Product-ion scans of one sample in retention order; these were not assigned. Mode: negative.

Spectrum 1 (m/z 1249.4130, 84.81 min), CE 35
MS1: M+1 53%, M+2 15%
mz,intensity
433.2894,12
623.3528,14
661.3123,7
727.3824,20
799.2256,11
919.1716,44
935.4651,13
1110.3162,14
1111.3219,100
1128.3398,7

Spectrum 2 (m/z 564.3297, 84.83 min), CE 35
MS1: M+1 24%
mz,intensity
504.3691,100

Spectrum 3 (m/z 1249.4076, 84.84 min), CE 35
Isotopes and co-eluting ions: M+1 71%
mz,intensity
607.0818,16
623.2732,48
684.3397,11
771.2101,11
799.1121,23
919.1482,100
1110.4851,15
1111.3525,89
1128.4429,14
1179.9841,20

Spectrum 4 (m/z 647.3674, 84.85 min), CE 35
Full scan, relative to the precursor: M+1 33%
mz,intensity
279.2518,5
438.3018,3
453.3242,2
491.5340,2
504.3458,100
505.2142,3
565.4387,2
619.5711,3
628.6528,3
630.3237,2

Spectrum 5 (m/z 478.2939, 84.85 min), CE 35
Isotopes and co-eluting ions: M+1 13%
mz,intensity
214.0339,1
281.2797,100

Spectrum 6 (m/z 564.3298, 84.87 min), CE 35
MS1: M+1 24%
mz,intensity
504.3719,100

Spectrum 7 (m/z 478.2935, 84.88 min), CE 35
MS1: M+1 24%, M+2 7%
mz,intensity
196.1196,36
214.0989,95
267.2468,49
314.0801,22
332.3256,31
335.3734,20
361.1809,16
444.1853,19
460.1048,32
461.4286,100

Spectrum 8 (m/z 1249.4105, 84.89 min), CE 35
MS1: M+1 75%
mz,intensity
607.2385,13
623.2356,52
765.0509,17
799.2671,19
919.2162,17
937.4778,39
973.4324,15
1084.2789,11
1111.3490,100
1129.4994,12

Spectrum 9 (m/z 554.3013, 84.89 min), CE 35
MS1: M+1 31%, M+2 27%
mz,intensity
301.9139,5
348.3377,2
411.0608,4
434.9626,6
443.2471,2
503.7683,13
504.4197,100
518.4562,2
524.9348,10
539.2281,7

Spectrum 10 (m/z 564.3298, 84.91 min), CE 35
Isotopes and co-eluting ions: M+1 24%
mz,intensity
504.3871,100

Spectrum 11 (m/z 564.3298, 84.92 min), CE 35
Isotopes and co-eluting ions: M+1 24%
mz,intensity
504.3768,100
505.3673,97

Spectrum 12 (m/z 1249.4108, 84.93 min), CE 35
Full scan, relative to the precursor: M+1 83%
mz,intensity
623.5323,7
661.3534,4
727.1645,6
781.1990,33
919.1000,13
920.0634,5
937.2356,10
1093.8412,4
1111.3010,100
1112.3298,8

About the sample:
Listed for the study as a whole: Petroselinum crispum, blank sample
Instrument: LTQ-FT (Thermo Fisher Scientific)
Sample: treatment: cultivation shelf grown, 34S labeled; cultivar: Paramount; organism: Petroselinum crispum
Data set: LC-MS analysis of parsley
